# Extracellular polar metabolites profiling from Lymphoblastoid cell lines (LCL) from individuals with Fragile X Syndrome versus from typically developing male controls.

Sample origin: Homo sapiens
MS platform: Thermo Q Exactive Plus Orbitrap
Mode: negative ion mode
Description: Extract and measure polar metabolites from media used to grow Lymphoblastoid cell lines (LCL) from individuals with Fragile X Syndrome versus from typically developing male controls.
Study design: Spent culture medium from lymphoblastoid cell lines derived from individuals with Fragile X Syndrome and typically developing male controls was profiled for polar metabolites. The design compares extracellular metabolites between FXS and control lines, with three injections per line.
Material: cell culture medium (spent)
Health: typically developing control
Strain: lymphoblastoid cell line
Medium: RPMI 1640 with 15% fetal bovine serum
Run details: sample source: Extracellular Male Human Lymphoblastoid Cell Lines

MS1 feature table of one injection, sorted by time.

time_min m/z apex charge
11.48 238.128 4.6e4 -
11.51 285.155 2.2e5 1
11.51 131.089 7.6e4 -
11.51 115.920 6.6e4 -
11.51 229.065 6.2e4 -
11.53 91.029 4.0e5 -
11.53 115.075 2.4e5 -
11.53 171.074 1.4e5 -
11.53 189.072 1.3e5 -
11.53 303.153 9.9e4 1
11.53 224.094 5.0e4 -
11.53 205.012 4.9e4 -
11.56 251.041 2.2e5 -
11.56 96.976 1.3e5 -
11.56 239.016 6.3e4 -
11.56 115.029 5.9e4 -
11.56 223.073 4.9e4 -
11.56 212.057 4.8e4 -
11.61 132.078 1.3e5 -
11.63 131.077 8.8e4 -
11.65 147.029 1.7e5 -
11.73 163.062 4.5e5 -
11.73 133.051 4.2e5 -
11.73 159.067 4.1e5 -
11.73 90.008 4.1e5 -
11.73 98.023 3.8e5 -
11.73 107.024 3.4e5 -
11.73 150.066 3.0e5 -
11.73 172.062 3.0e5 -
11.73 108.019 2.7e5 -
11.73 189.077 2.6e5 -
11.73 93.008 2.6e5 -
11.73 149.046 2.4e5 -
11.73 173.046 2.4e5 -
11.73 187.062 2.3e5 -
11.73 202.073 2.2e5 -
11.73 160.051 2.2e5 -
11.73 123.019 2.1e5 -
11.73 146.035 2.0e5 -
11.73 119.024 1.9e5 -
11.73 216.089 1.9e5 -
11.73 214.073 1.9e5 -
11.73 198.078 1.9e5 -
11.73 146.071 1.8e5 -
11.73 190.073 1.7e5 -
11.73 184.062 1.5e5 -
11.73 201.078 1.5e5 -
11.73 210.078 1.5e5 -
11.73 158.046 1.5e5 -
11.73 94.003 1.4e5 -
11.73 164.046 1.4e5 -
11.73 228.089 1.4e5 1
11.73 196.062 1.4e5 -
11.73 152.046 1.4e5 -
11.73 188.057 1.3e5 -
11.73 178.061 1.3e5 -
11.73 120.019 1.3e5 -
11.73 135.055 1.3e5 -
11.73 160.062 1.2e5 -
11.73 213.089 1.2e5 -
11.73 225.089 1.2e5 -
11.73 166.061 1.1e5 -
11.73 159.030 1.1e5 -
11.73 135.030 1.1e5 -
11.73 183.067 1.1e5 -
11.73 158.035 1.1e5 -
11.73 191.057 1.1e5 -
11.73 200.057 1.1e5 -
11.73 161.082 1.1e5 -
11.73 174.078 1.0e5 -
11.73 156.056 9.9e4 -
11.73 200.094 9.8e4 -
11.73 108.055 9.8e4 -
11.73 203.093 9.6e4 -
11.73 212.094 9.5e4 -
11.73 199.062 9.3e4 -
11.73 176.046 8.4e4 -
11.73 243.100 8.4e4 -
11.73 146.054 8.3e4 -
11.73 211.073 8.2e4 -
11.73 151.061 8.1e4 -
11.73 230.104 8.0e4 -
11.73 185.046 8.0e4 -
11.73 165.077 8.0e4 -
11.73 226.073 7.9e4 -
11.73 191.093 7.8e4 -
11.73 203.057 7.6e4 -
11.73 155.035 7.5e4 -
11.73 164.082 7.2e4 -
11.73 199.073 7.2e4 -
11.73 229.084 7.2e4 -
11.73 237.089 7.2e4 -
11.73 170.046 7.1e4 -
11.73 190.061 7.1e4 -
11.73 162.078 7.0e4 -
11.73 135.066 7.0e4 -
11.73 255.100 6.9e4 -
11.73 241.084 6.9e4 -
11.73 140.045 6.8e4 -
11.73 172.051 6.8e4 -
11.73 149.035 6.5e4 -
11.73 239.105 6.4e4 -
11.73 176.057 6.3e4 -
11.73 98.035 6.0e4 -
11.73 177.041 6.0e4 -
11.73 223.073 5.9e4 -
11.73 187.073 5.9e4 -
11.73 142.040 5.8e4 -
11.73 137.046 5.8e4 -
11.73 212.057 5.7e4 -
11.73 220.083 5.5e4 -
11.73 182.046 5.4e4 -
11.73 232.084 5.2e4 -
11.73 230.068 5.2e4 -
11.73 176.082 5.2e4 -
11.73 240.089 5.0e4 -
11.73 219.088 4.9e4 -
11.73 227.105 4.9e4 -
11.73 95.060 4.7e4 -
11.73 253.084 4.7e4 -
11.73 242.104 4.7e4 -
11.73 174.041 4.7e4 -
11.73 218.068 4.7e4 -
11.73 254.105 4.6e4 -
11.75 116.070 3.4e5 -
11.78 290.088 1.8e5 -
11.80 117.927 3.1e5 -
11.80 129.018 1.8e5 -
11.82 116.024 1.3e5 -
11.82 96.976 1.2e5 -
11.82 174.066 1.2e5 -
11.82 131.089 7.5e4 -
11.82 205.073 7.1e4 -
11.82 158.071 5.7e4 -
11.85 185.046 6.3e4 -
11.85 189.041 4.8e4 -
11.90 131.089 7.2e4 -
11.90 110.999 4.7e4 -
11.92 272.078 1.1e5 1
11.92 156.894 5.6e4 -
11.92 353.084 4.8e4 1
11.95 74.992 3.2e5 -
11.95 92.994 4.6e4 -
11.97 136.948 8.8e4 -
12.00 134.894 3.6e5 -
12.00 159.113 2.0e5 -
12.00 147.030 7.2e4 -
12.00 191.057 6.5e4 -
12.00 176.046 5.6e4 -
12.00 176.057 5.2e4 -
12.00 118.003 5.1e4 -
12.00 185.046 4.9e4 -
12.04 117.927 3.8e5 -
12.04 196.903 5.2e4 -
12.04 239.871 5.1e4 -
12.07 82.028 3.1e5 -
12.07 82.040 2.2e5 -
12.07 240.871 1.3e5 -
12.07 162.959 7.3e4 -
12.07 161.082 6.4e4 -
12.07 100.003 5.4e4 -
12.07 90.922 5.4e4 -
12.07 203.057 5.2e4 -
12.07 79.029 5.1e4 -
12.07 176.082 4.6e4 -
12.12 96.976 1.2e5 -
12.14 91.029 4.4e5 -
12.14 180.957 8.2e4 -
12.17 158.943 6.9e4 -
12.19 117.927 3.9e5 -
12.19 115.075 2.4e5 -
12.19 164.115 4.7e4 -
12.21 90.932 1.8e5 -
12.21 162.959 7.8e4 -
12.24 176.941 9.6e4 -
12.24 158.035 4.6e4 -
12.26 82.028 2.5e5 -
12.26 145.097 1.6e5 -
12.26 272.883 9.2e4 -
12.26 140.964 7.0e4 -
12.26 224.916 5.0e4 -
12.31 136.891 4.8e5 -
12.31 135.894 1.8e5 -
12.31 132.899 6.6e4 -
12.37 323.146 6.1e4 -
12.39 485.199 5.1e4 -
12.41 242.873 5.9e4 -
12.46 121.028 3.0e5 -
12.46 122.966 4.6e4 -
12.48 122.035 4.1e5 -
12.48 157.051 3.5e5 -
12.48 150.066 2.2e5 -
12.48 187.062 1.6e5 -
12.48 177.077 1.4e5 -
12.48 172.062 1.3e5 -
12.48 216.089 1.1e5 -
12.48 116.024 1.0e5 -
12.48 190.073 9.4e4 -
12.48 225.089 8.3e4 -
12.48 174.066 8.0e4 -
